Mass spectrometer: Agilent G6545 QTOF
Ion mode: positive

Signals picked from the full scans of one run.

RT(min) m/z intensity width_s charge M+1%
8.25 710.203 4.7e3 4 1 30
8.25 392.314 4.0e3 8 - -
8.25 746.274 3.3e3 3 1 31
8.25 672.423 2.9e3 8 1 52
8.26 405.261 6.3e3 4 1 27
8.26 493.314 6.0e3 4 1 30
8.26 488.359 6.0e3 4 1 38
8.27 676.455 6.9e3 4 1 43
8.27 449.287 6.3e3 4 1 31
8.27 361.235 4.2e3 4 1 27
8.27 444.332 3.7e3 3 - -
8.29 394.330 5.1e3 5 1 20
8.29 417.210 3.7e3 6 - -
8.30 618.428 2.0e4 5 1 46
8.32 365.136 1.8e4 8 1 23
8.32 550.446 3.9e3 3 1 30
8.33 457.304 2.0e4 4 1 25
8.33 421.233 2.0e4 4 1 18
8.34 444.311 6.2e3 4 1 29
8.34 388.211 3.0e3 9 1 31
8.35 553.311 6.7e3 4 1 32
8.35 531.329 2.8e3 5 1 27
8.36 660.423 4.6e3 5 1 37
8.36 576.388 3.0e3 2 1 25
8.38 427.389 1.7e4 4 1 34
8.38 449.371 5.8e3 4 1 36
8.38 324.326 3.7e3 4 1 31
8.39 320.256 8.9e3 4 1 25
8.39 356.327 8.6e3 4 1 21
8.42 313.145 3.0e3 4 - -
8.43 480.403 8.1e3 7 - -
8.43 335.125 3.7e3 3 1 27
8.47 131.962 1.1e4 175 - -
8.48 408.250 1.6e4 4 1 25
8.48 466.303 1.2e4 4 1 26
8.48 453.308 9.6e3 4 1 34
8.48 430.232 7.6e3 4 1 31
8.48 842.518 3.2e3 16 1 59
8.49 624.387 6.5e3 4 1 35
8.49 630.479 3.1e3 6 1 43
8.50 586.452 3.7e3 5 1 37
8.52 301.142 6.0e3 5 1 17
8.52 451.462 4.6e3 3 1 37
8.52 542.426 4.2e3 5 1 38
8.52 482.324 3.6e3 5 1 39
8.53 149.024 1.5e4 6 1 12
8.53 412.285 1.4e4 4 1 32
8.53 618.428 9.7e3 6 1 51
8.53 279.160 6.0e3 6 1 21
8.53 228.233 4.9e3 5 1 14
8.53 666.434 4.9e3 5 1 36
8.53 470.338 1.5e4 4 1 36
8.53 212.144 4.9e3 5 - -
8.53 434.269 4.4e3 3 1 40
8.54 361.223 1.7e4 4 1 20
8.54 378.250 5.8e3 4 - -
8.54 743.419 4.9e3 3 1 44
8.54 259.154 4.0e3 5 - -
8.54 129.019 3.8e3 5 - -
8.54 185.081 3.6e3 5 - -
8.55 419.276 1.5e4 4 1 22
8.55 498.400 5.0e3 5 1 33
8.55 454.374 4.8e3 5 1 24
8.55 399.178 3.3e3 4 - -
8.56 459.329 4.3e3 5 1 34
8.56 217.106 4.2e3 168 - -
8.57 410.348 3.3e3 5 1 29
8.58 371.277 5.1e3 6 1 29
8.58 415.304 5.1e3 5 1 26
8.58 242.248 3.0e3 9 - -
8.58 146.980 1.6e4 168 - -
8.58 327.251 6.4e3 6 1 21
8.58 524.371 5.0e3 5 1 31
8.59 543.343 1.5e4 4 1 35
8.59 484.354 1.3e4 4 1 38
8.59 507.272 1.2e4 4 1 31
8.59 471.357 8.8e3 4 1 33
8.59 426.301 7.7e3 4 - -
8.59 530.348 6.9e3 4 1 37
8.59 388.394 5.8e3 4 1 37
8.59 448.283 4.9e3 3 1 33
8.59 427.304 3.8e3 4 - -
8.60 786.492 4.1e3 5 1 43
8.60 491.395 3.2e3 10 - -
8.63 551.267 3.7e3 4 1 42
8.64 724.383 4.7e3 5 1 40
8.64 722.504 3.2e3 5 1 45
8.66 632.393 4.2e3 9 - -
8.66 678.478 3.8e3 7 1 44
8.67 674.439 1.2e4 9 1 47
8.68 357.147 8.9e3 13 1 25
8.68 451.156 7.4e3 12 1 32
8.68 832.570 6.0e3 11 1 61
8.68 686.439 4.5e3 8 1 40
8.68 790.522 2.8e3 11 - -
8.69 634.451 4.3e3 6 1 45
8.70 463.462 5.6e3 3 1 36
8.70 590.426 4.9e3 5 1 42
8.70 453.152 4.0e3 13 1 35
8.71 618.428 1.1e4 5 1 47
8.71 531.860 2.9e3 5 2 47
8.72 546.399 4.9e3 5 1 37
8.72 529.383 3.0e3 5 2 54
8.73 509.848 2.8e3 4 2 73
8.73 507.369 2.8e3 5 2 58
8.73 409.274 5.8e3 5 1 34
8.73 324.290 3.4e3 4 - -
8.73 551.356 2.8e3 6 1 51
8.74 684.422 5.3e3 4 1 37
8.74 507.330 4.8e3 6 1 41
8.74 487.834 3.2e3 5 2 53
8.74 347.220 2.9e3 4 - -
8.75 463.304 3.9e3 7 1 32
8.75 502.372 3.6e3 6 1 41
8.75 485.356 3.0e3 4 2 43
8.76 489.441 5.4e3 3 1 37
8.76 602.432 3.9e3 8 1 45
8.77 908.651 4.1e3 4 1 65
8.77 465.821 3.4e3 4 2 55
8.77 463.342 2.8e3 3 2 49
8.77 442.352 2.8e3 7 - -
8.78 704.486 7.6e3 5 1 42
8.78 367.262 3.7e3 4 1 25
8.78 366.256 3.4e3 4 - -
8.78 441.328 2.7e3 3 2 42
8.79 864.624 7.2e3 4 1 49
8.79 869.580 4.1e3 4 1 45
8.82 820.599 1.1e4 4 1 50
8.82 826.545 3.7e3 3 - -
8.82 491.457 1.2e4 3 1 37
8.82 825.554 6.0e3 4 - -
8.83 390.298 3.7e3 6 - -
8.83 546.489 2.9e3 5 1 47
8.84 776.573 1.8e4 4 1 44
8.84 781.528 9.6e3 4 1 39
8.84 426.369 3.7e3 9 1 29
8.84 379.278 3.5e3 18 - -
8.85 804.603 3.9e3 5 1 41
8.86 737.502 1.2e4 4 1 42
8.86 321.226 3.7e3 18 1 31
8.87 760.577 5.0e3 4 1 44
8.88 798.492 3.8e3 4 1 44
8.88 327.202 2.9e3 7 - -
8.89 693.476 1.6e4 5 1 42
8.89 645.411 1.5e4 4 1 43
8.89 632.416 9.4e3 4 1 50
8.89 716.551 6.7e3 5 1 44
8.90 140.955 7.7e3 58 - -
8.90 283.176 4.6e3 8 1 19
8.90 355.153 3.7e3 12 - -
8.90 604.384 3.4e3 5 - -
8.91 672.525 9.2e3 5 1 38
8.92 336.318 4.0e3 4 - -
8.92 195.123 5.7e3 6 - -
8.92 239.149 5.4e3 9 1 15
8.93 479.494 5.7e3 4 1 44
8.93 700.454 3.0e3 7 - -
8.94 628.499 1.2e4 5 1 40
8.94 515.457 8.9e3 4 1 38
8.94 408.418 3.2e3 5 1 29
8.94 621.399 2.8e3 5 1 41
8.96 584.473 1.6e4 5 1 35
8.96 691.403 8.5e3 6 1 38
8.96 539.416 3.6e3 4 - -
8.97 495.389 5.8e3 4 - -
8.97 686.447 4.1e3 6 1 54
8.98 608.392 7.7e3 6 1 48
8.98 256.264 4.3e3 7 - -
8.99 393.280 1.4e4 4 1 25
9.00 392.272 2.0e4 4 - -
9.00 650.445 1.2e4 10 1 37
9.00 375.269 6.2e3 4 - -
9.01 505.473 1.7e4 3 1 35
9.01 407.337 9.2e3 5 - -
9.01 451.363 7.8e3 4 - -
9.02 376.319 5.4e3 6 - -
9.02 808.569 5.2e3 7 1 51
9.02 766.522 4.8e3 7 1 44
9.02 412.390 4.3e3 6 1 26
9.02 363.311 1.5e4 5 - -
9.02 336.318 1.1e4 6 1 22
9.02 297.240 9.2e3 4 1 20
9.03 319.285 9.8e3 4 1 21
9.03 369.243 4.9e3 3 1 25
9.04 280.264 1.1e4 3 1 20
9.04 772.476 1.0e4 4 1 47
9.04 377.336 5.8e3 5 - -
9.05 425.215 1.3e4 4 1 19
9.06 448.290 8.0e3 5 1 29
9.07 154.967 6.2e3 57 - -
9.09 491.494 4.5e3 3 1 35
9.09 113.945 3.5e3 71 - -
9.09 814.524 3.0e3 5 - -
9.10 410.288 1.1e4 4 1 31
9.10 660.422 9.3e3 6 1 38
9.11 680.485 3.0e3 5 1 57
9.12 422.436 3.6e3 5 1 38
9.12 450.318 3.5e3 6 - -
9.12 790.588 3.0e3 10 1 58
9.13 486.389 2.8e3 4 - -
